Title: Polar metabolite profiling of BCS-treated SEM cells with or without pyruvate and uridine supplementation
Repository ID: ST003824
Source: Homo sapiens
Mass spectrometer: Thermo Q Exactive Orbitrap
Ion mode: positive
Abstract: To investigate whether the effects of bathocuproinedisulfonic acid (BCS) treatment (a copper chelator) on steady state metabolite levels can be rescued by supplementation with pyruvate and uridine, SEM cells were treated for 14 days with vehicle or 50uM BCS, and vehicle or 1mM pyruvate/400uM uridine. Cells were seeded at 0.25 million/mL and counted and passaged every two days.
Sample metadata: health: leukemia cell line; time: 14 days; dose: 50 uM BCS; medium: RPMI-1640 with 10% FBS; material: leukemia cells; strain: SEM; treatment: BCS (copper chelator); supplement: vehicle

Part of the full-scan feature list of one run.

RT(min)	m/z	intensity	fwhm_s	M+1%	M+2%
6.62	148.060	6.6e5	6	-	-
6.67	90.091	2.3e6	10	5	-
6.72	418.959	1.9e6	6	15	-
6.72	414.004	1.5e6	6	13	-
6.72	814.927	8.4e5	6	35	-
6.77	152.056	3.3e6	14	5	-
6.80	113.107	1.1e6	15	6	-
6.90	158.154	1.0e6	14	-	-
6.93	104.070	7.1e5	84	5	-
6.98	418.959	1.3e6	6	-	-
7.05	129.102	2.2e6	17	7	-
7.08	203.138	8.8e5	18	9	-
7.10	120.065	1.0e7	21	4	-
7.10	173.201	1.0e6	177	11	-
7.16	88.112	1.5e6	14	6	-
7.16	219.097	7.9e5	11	9	-
7.18	388.985	1.7e6	7	16	9
7.21	170.092	4.0e6	6	8	-
7.21	257.076	2.2e6	9	12	-
7.21	191.102	1.1e6	10	9	-
7.21	230.185	8.0e5	15	12	-
7.21	130.050	7.9e5	10	6	-
7.21	182.048	7.8e5	7	-	-
7.21	205.118	7.4e5	10	11	-
7.21	194.048	7.1e5	9	-	-
7.23	118.086	9.5e6	12	6	-
7.23	124.100	7.5e6	12	-	-
7.23	282.082	5.4e6	9	11	-
7.23	77.091	2.4e6	10	-	-
7.23	72.081	1.3e6	12	-	-
7.23	275.087	9.4e5	9	12	-
7.23	303.081	6.6e5	9	11	-
7.25	74.096	1.1e6	45	-	-
7.28	160.133	6.8e5	10	8	-
7.30	116.065	1.1e6	7	-	-
7.30	88.075	1.1e6	21	-	-
7.30	121.081	9.9e5	7	-	-
7.35	116.070	2.0e8	16	0	-
7.35	122.084	3.0e7	13	-	-
7.35	70.065	5.3e6	10	-	-
7.35	156.101	8.1e5	15	10	-
7.38	117.073	1.2e7	15	3	-
7.38	75.075	1.6e6	10	-	-
7.40	378.137	3.8e6	12	17	3
7.40	116.066	1.4e6	15	4	-
7.45	263.075	4.3e6	18	12	2
7.45	245.065	1.2e6	16	10	-
7.50	130.159	1.0e6	65	-	-
7.55	165.054	4.4e6	8	10	-
7.58	192.108	2.5e7	12	-	-
7.58	182.081	1.7e7	12	10	1
7.58	174.084	5.8e6	12	-	-
7.58	145.099	5.0e6	12	-	-
7.58	136.075	4.5e6	12	8	-
7.58	130.067	1.7e6	11	-	-
7.58	191.105	1.6e6	12	-	-
7.58	123.044	1.3e6	11	8	-
7.58	127.076	1.0e6	12	-	-
7.58	454.175	7.9e5	11	12	-
7.60	156.074	9.9e5	12	-	-
7.63	122.081	1.5e6	14	5	-
7.63	256.092	1.0e6	17	10	-
7.68	178.133	3.7e6	30	10	-
7.73	206.102	4.4e6	17	8	-
7.78	120.065	2.0e6	20	-	-
7.88	162.112	1.4e7	12	8	1
7.88	418.959	1.5e6	5	-	-
7.88	247.092	1.0e6	6	-	-
7.88	814.927	7.5e5	8	-	-
7.88	414.004	7.4e5	6	-	-
7.88	249.107	7.3e5	6	-	-
7.96	146.117	3.5e6	14	6	-
8.03	166.053	6.7e5	5	-	-
8.11	166.053	6.5e6	6	7	6
8.11	175.107	3.3e6	9	7	-
8.16	172.067	1.7e6	10	-	-
8.16	198.089	1.2e6	10	6	-
8.16	149.026	6.8e5	9	-	-
8.18	174.039	2.9e6	9	-	-
8.18	203.066	1.6e6	18	7	-
8.21	74.096	3.0e6	30	5	-
8.21	306.128	9.1e5	13	12	-
8.21	232.081	7.2e5	24	10	-
8.28	204.086	2.5e6	10	9	-
8.28	438.098	1.6e6	9	13	-
8.31	247.057	1.6e7	9	7	2
8.31	269.039	4.2e6	10	8	3
8.31	205.068	1.1e6	12	6	-
8.31	173.020	9.5e5	9	-	-
8.31	285.012	8.2e5	7	-	-
8.33	323.010	7.8e6	10	7	8
8.33	210.060	5.1e6	9	6	-
8.33	319.003	3.1e6	10	11	9
8.33	225.071	2.3e6	10	6	-
8.33	209.076	2.0e6	12	7	-
8.33	208.045	1.8e6	10	7	-
8.33	104.070	1.5e6	51	4	-
8.33	344.992	1.4e6	9	10	8
8.33	202.034	1.3e6	7	-	-
8.33	344.089	8.8e5	10	16	-
8.33	183.086	7.8e5	6	-	-
8.36	192.050	4.9e7	12	6	1
8.36	212.095	1.9e7	15	7	4
8.36	174.039	1.6e7	9	7	1
8.36	337.029	3.8e6	10	14	9
8.36	713.060	3.5e6	13	7	75
8.36	711.063	3.0e6	13	7	-
8.36	338.048	2.6e6	13	-	-
8.36	190.034	2.3e6	10	7	18
8.36	340.045	2.1e6	13	-	-
8.36	717.054	1.6e6	12	6	38
8.36	709.065	1.6e6	13	7	-
8.36	338.340	1.5e6	10	24	-
8.36	146.044	1.5e6	9	-	-
8.36	156.029	1.5e6	9	-	-
8.36	336.051	1.4e6	13	-	-
8.36	319.018	1.3e6	9	13	-
8.36	446.051	1.2e6	12	-	-
8.36	148.060	1.1e6	12	7	-
8.36	444.054	1.1e6	13	-	-
8.36	191.066	9.9e5	18	11	-
8.36	177.043	9.5e5	13	-	-
8.36	179.040	8.6e5	13	-	-
8.36	342.042	8.4e5	13	-	-
8.36	448.048	8.3e5	12	-	-
8.36	239.138	7.9e5	18	14	-
8.36	285.046	7.4e5	13	-	-
8.36	147.028	6.9e5	6	-	-
8.36	263.075	6.7e5	12	-	-
8.36	499.055	6.6e5	12	-	-
8.36	144.029	6.6e5	10	-	-
8.38	232.042	6.4e6	12	6	1
8.38	214.032	1.8e6	16	7	-
8.38	171.112	1.6e6	110	-	-
8.43	230.026	1.7e6	30	6	-
8.43	410.071	7.5e5	11	11	-
8.46	258.109	1.0e6	12	8	-
8.56	141.999	7.5e5	15	-	-
8.64	203.066	8.6e5	12	8	-
8.66	332.093	7.9e5	12	12	-
8.69	120.065	1.0e7	12	4	1
8.69	125.076	5.0e6	12	-	-
8.69	102.055	1.8e6	12	4	-
8.69	74.060	1.1e6	11	4	-
8.69	118.079	1.0e6	5	-	-
8.69	107.065	6.6e5	12	-	-
8.71	310.112	1.3e6	14	12	-
8.76	156.076	1.8e7	19	6	1
8.79	165.087	2.6e7	19	0	-
8.79	118.079	2.7e6	12	-	-
8.79	164.084	1.2e6	19	-	-
8.79	110.071	9.5e5	21	8	-
8.81	132.065	7.1e7	15	0	1
8.81	133.068	4.4e6	15	2	1
8.81	86.060	1.6e6	18	4	8
8.84	355.066	1.1e6	12	12	-
8.86	132.076	2.9e7	12	5	2
8.89	189.196	1.4e6	25	13	-
8.91	441.160	3.1e7	9	21	3
8.91	104.107	1.7e7	15	5	-
8.91	90.055	8.8e6	12	5	-
8.91	251.123	9.6e5	12	12	-
8.94	129.065	1.2e6	10	7	-
8.96	258.109	1.1e8	10	9	1
8.96	94.062	4.2e6	9	-	-
8.96	232.042	3.0e6	6	6	-
8.96	230.026	8.3e5	7	-	-
8.96	231.097	6.6e5	15	-	-
8.98	333.084	5.1e7	37	12	4
8.98	336.088	6.4e6	35	-	-
8.98	143.056	1.9e6	6	-	-
8.98	666.127	1.9e6	9	20	7
8.98	204.043	6.8e5	35	-	-
8.98	148.003	6.7e5	18	-	-
9.01	337.029	4.5e6	16	16	10
9.01	319.018	1.5e6	16	19	9
9.01	773.067	6.7e5	9	22	29
9.03	126.022	2.9e7	13	2	5
9.03	192.050	6.1e6	15	6	-
9.03	199.021	4.7e6	32	-	-
9.03	174.039	3.3e6	16	7	-
9.03	251.036	2.5e6	10	4	9
9.03	210.060	1.4e6	18	11	-
9.03	333.568	7.2e5	7	-	-
9.03	501.065	6.6e5	9	22	21
9.06	95.012	3.4e6	6	5	-
9.06	323.093	8.7e5	15	-	-
9.08	362.058	1.5e6	29	-	-
9.08	159.028	7.7e5	18	-	-
9.08	486.070	7.3e5	18	-	-
9.11	177.039	3.5e7	18	7	1
9.11	141.018	8.3e6	18	6	-
9.11	129.018	5.1e6	16	6	-
9.11	368.080	2.9e6	18	13	4
9.11	394.076	1.2e6	21	16	-
9.11	367.003	1.2e6	13	-	-
9.13	110.027	4.4e6	13	2	5
9.13	194.065	3.4e6	19	-	-
9.13	373.035	8.8e5	18	-	-
9.13	113.023	6.8e5	18	-	-
